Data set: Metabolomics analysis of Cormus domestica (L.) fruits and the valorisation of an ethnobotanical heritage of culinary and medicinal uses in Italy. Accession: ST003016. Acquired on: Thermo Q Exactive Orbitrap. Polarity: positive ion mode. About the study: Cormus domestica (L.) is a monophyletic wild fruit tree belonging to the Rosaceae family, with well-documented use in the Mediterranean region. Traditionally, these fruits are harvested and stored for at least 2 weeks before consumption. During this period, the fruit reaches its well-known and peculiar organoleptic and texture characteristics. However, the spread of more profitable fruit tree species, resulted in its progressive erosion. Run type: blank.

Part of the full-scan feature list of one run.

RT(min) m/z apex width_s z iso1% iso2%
4.54 139.0388 5.5e5 13 - - -
4.58 230.1748 9.6e5 19 - - -
4.58 208.1022 4.9e5 18 - - -
4.58 232.1904 4.5e5 23 - - -
4.58 223.0727 3.5e5 17 - - -
4.58 225.0730 2.8e5 17 - - -
4.59 121.1010 7.9e5 24 - - -
4.59 317.1205 5.5e5 6 - - -
4.59 312.1650 3.5e5 6 - - -
4.61 185.1171 1.9e6 19 1 11 -
4.61 202.1435 5.3e5 19 - - -
4.62 167.1064 1.9e6 20 1 11 -
4.62 153.0336 1.4e6 344 - - -
4.62 210.1177 1.1e6 18 - - -
4.62 149.0959 2.9e5 71 - - -
4.62 108.0887 2.9e5 23 - - -
4.63 225.0883 4.3e5 18 - - -
4.63 319.0785 3.4e5 34 - - -
4.63 170.1253 4.0e5 19 - - -
4.64 124.1200 8.1e5 19 - - -
4.64 156.0419 5.3e5 165 - - -
4.64 238.2009 4.9e5 19 - - -
4.64 214.1798 9.1e5 21 - - -
4.66 371.2272 4.5e5 3 - - -
4.67 388.2537 2.1e6 4 1 16 -
4.67 402.2330 1.6e6 3 1 20 -
4.67 393.2090 1.3e6 4 1 18 -
4.68 416.2122 1.8e6 4 1 19 -
4.68 407.1883 1.3e6 4 1 16 -
4.68 155.0699 3.3e5 2 - - -
4.68 421.1676 1.7e6 4 1 19 -
4.68 399.1857 3.0e5 3 - - -
4.68 430.2642 2.8e5 3 - - -
4.69 193.1432 4.9e5 20 - - -
4.69 216.1285 3.3e5 19 - - -
4.71 173.9847 2.0e6 7 - - -
4.72 155.0698 3.1e5 3 - - -
4.72 187.0967 3.3e5 143 - - -
4.74 168.0078 3.1e5 279 - - -
4.75 139.0751 1.2e6 33 - - -
4.75 139.0387 4.7e5 2 - - -
4.75 244.1541 3.7e5 15 - - -
4.76 173.9847 1.9e6 5 - - -
4.76 272.1854 2.8e5 25 - - -
4.77 221.0781 3.1e5 17 - - -
4.77 139.0387 5.2e5 6 - - -
4.80 243.1200 4.0e5 10 - - -
4.80 372.2224 2.8e5 2 - - -
4.82 165.0910 3.3e5 5 - - -
4.83 171.1015 5.4e5 39 - - -
4.84 173.9847 1.9e6 5 - - -
4.84 181.0829 1.0e6 54 - - -
4.85 111.1167 3.7e5 36 - - -
4.85 211.1328 3.3e5 29 - - -
4.90 173.9846 1.8e6 2 - - -
4.90 217.1067 8.5e5 13 - - -
4.91 262.1647 5.1e5 14 - - -
4.91 274.2010 3.5e5 18 - - -
4.91 234.1334 2.9e5 13 - - -
4.92 432.2799 1.9e6 3 1 21 -
4.92 437.2353 1.3e6 3 1 20 -
4.92 415.2533 4.2e5 2 - - -
4.93 239.0887 1.7e6 13 1 10 -
4.94 446.2592 1.5e6 3 1 18 -
4.94 451.2145 1.3e6 2 1 21 -
4.94 460.2384 1.8e6 3 1 21 -
4.94 465.1939 1.7e6 3 1 24 -
4.94 223.0937 7.4e5 23 - - -
4.94 443.2120 3.1e5 2 - - -
4.95 173.9847 1.9e6 3 - - -
4.95 356.1912 5.9e5 3 - - -
4.95 361.1465 5.1e5 3 - - -
4.95 274.1646 4.6e5 14 - - -
4.96 251.0887 4.9e5 15 - - -
4.96 183.0622 4.8e5 36 - - -
4.96 246.1332 3.5e5 14 - - -
4.98 142.1225 5.3e5 3 - - -
4.98 188.1279 1.7e6 3 - - -
4.98 233.1855 3.6e5 2 - - -
4.98 124.1120 3.2e5 4 - - -
4.98 241.0800 2.9e5 3 - - -
4.99 119.9867 4.5e5 274 - - -
5.00 173.9847 2.0e6 2 - - -
5.00 250.1282 3.3e5 10 - - -
5.01 139.0388 5.1e5 11 - - -
5.01 144.9818 3.1e5 11 - - -
5.01 157.9776 3.1e5 316 - - -
5.04 241.0808 3.9e5 3 - - -
5.04 248.1126 3.1e5 9 - - -
5.05 173.9846 1.9e6 3 - - -
5.05 141.0024 4.1e5 262 - - -
5.07 259.1517 2.8e5 13 - - -
5.08 416.2485 3.3e5 2 - - -
5.09 309.0554 3.8e5 11 - - -
5.10 303.0385 9.4e5 10 - - -
5.10 347.1310 4.6e5 10 - - -
5.10 194.0074 4.2e5 229 - - -
5.10 198.1275 6.2e5 8 - - -
5.10 459.1467 3.6e5 8 - - -
5.12 139.0388 4.9e5 20 - - -
5.15 173.9846 2.1e6 7 - - -
5.15 476.3061 2.0e6 2 1 20 -
5.16 481.2613 1.3e6 2 1 24 -
5.16 459.2794 3.8e5 2 - - -
5.16 123.0438 6.3e5 90 - - -
5.17 490.2853 1.3e6 3 1 23 -
5.17 495.2406 1.2e6 3 1 21 -
5.17 509.2199 2.1e6 2 1 21 -
5.17 504.2645 1.7e6 2 1 25 -
5.17 487.2379 3.5e5 2 - - -
5.19 173.9847 1.9e6 8 - - -
5.20 243.1199 5.1e5 10 - - -
5.20 249.1095 3.1e5 52 - - -
5.23 172.1329 1.7e6 22 1 11 -
5.23 194.1146 3.5e5 9 - - -
5.24 400.2173 6.4e5 2 - - -
5.24 405.1726 4.3e5 2 - - -
5.27 213.1096 3.1e5 61 - - -
5.28 319.0785 2.9e5 54 - - -
5.31 182.1901 5.7e5 6 - - -
5.32 155.0701 4.7e5 88 - - -
5.32 162.9913 2.3e6 346 - - -
5.34 157.0859 4.1e5 33 - - -
5.34 293.1357 2.8e5 29 - - -
5.36 520.3324 1.5e6 2 1 20 -
5.36 534.3116 1.2e6 2 1 23 -
5.36 525.2877 9.4e5 2 1 24 -
5.37 539.2669 1.0e6 2 1 25 -
5.37 553.2462 1.6e6 3 1 22 -
5.37 288.1177 4.7e5 2 - - -
5.37 281.1281 3.1e5 1 - - -
5.38 548.2908 1.2e6 3 1 26 -
5.38 139.0386 4.8e5 2 - - -
5.40 221.1142 3.8e5 15 - - -
5.40 142.1225 2.8e5 55 - - -
5.43 271.1513 3.9e5 20 - - -
5.46 139.0388 4.9e5 12 - - -
5.46 200.2006 2.8e5 40 - - -
5.46 232.1541 1.0e6 9 - - -
5.46 197.1174 4.2e5 26 - - -
5.46 274.2011 4.0e5 9 - - -
5.47 246.1697 4.8e5 12 - - -
5.47 260.1854 1.9e6 8 1 14 -
5.47 215.1271 4.5e5 5 - - -
5.48 253.1407 9.9e5 9 - - -
5.48 130.9650 6.8e5 6 - - -
5.48 444.2435 6.2e5 3 - - -
5.48 232.1693 2.9e5 3 - - -
5.49 163.0752 7.5e5 14 - - -
5.50 195.0622 4.6e5 18 - - -
5.51 207.0989 1.4e6 10 - - -
5.51 255.1199 3.1e5 11 - - -
5.52 215.1270 3.7e5 2 - - -
5.53 178.1588 3.5e5 7 - - -
5.54 173.9847 1.9e6 20 - - -
5.54 569.3138 6.0e5 2 - - -
5.54 296.1516 4.9e5 2 - - -
5.54 238.1127 4.5e5 7 - - -
5.54 564.3586 7.9e5 3 1 27 -
5.54 303.1412 5.4e5 2 - - -
5.55 578.3377 7.1e5 3 - - -
5.55 583.2931 5.3e5 2 - - -
5.55 307.6531 2.9e5 2 - - -
5.56 592.3169 8.6e5 3 1 26 -
5.56 310.1308 8.6e5 3 - - -
5.56 597.2724 7.3e5 3 - - -
5.58 130.9650 7.3e5 11 - - -
5.59 186.1850 3.7e5 11 - - -
5.59 191.1036 3.5e5 12 - - -
5.59 249.1094 4.4e5 17 - - -
5.60 181.0285 1.1e6 333 - - -
5.61 263.1251 3.6e5 9 - - -
5.63 161.0595 1.4e6 567 - - -
5.64 103.0752 1.3e6 86 - - -
5.64 139.0387 4.2e5 6 - - -
5.65 196.1302 5.5e5 7 - - -
5.65 207.1588 1.6e6 9 - - -
5.65 252.2166 1.2e6 6 - - -
5.65 156.1381 3.8e5 11 - - -
5.65 212.1641 3.1e5 4 - - -
5.65 131.1065 2.9e5 11 - - -
5.66 174.1486 8.0e5 8 - - -
5.66 165.0911 4.8e5 39 - - -
5.66 246.1331 2.9e5 4 - - -
5.67 251.0887 4.3e5 4 - - -
5.67 167.0700 2.8e5 13 - - -
5.69 488.2697 4.5e5 3 - - -
5.70 230.1440 6.3e5 9 - - -
5.71 318.1646 4.4e5 2 - - -
5.71 613.3402 3.3e5 1 - - -
5.71 608.3845 5.2e5 2 - - -
5.71 315.6869 4.9e5 2 - - -
5.72 332.1438 7.5e5 3 2 29 -
5.72 322.6766 7.1e5 2 - - -
5.72 325.1541 5.6e5 2 - - -
5.72 313.2090 3.0e5 2 - - -
5.72 354.1257 2.8e5 2 - - -
5.72 320.1988 2.7e5 1 - - -
5.72 329.6662 7.7e5 2 - - -
5.72 327.1884 4.1e5 2 - - -
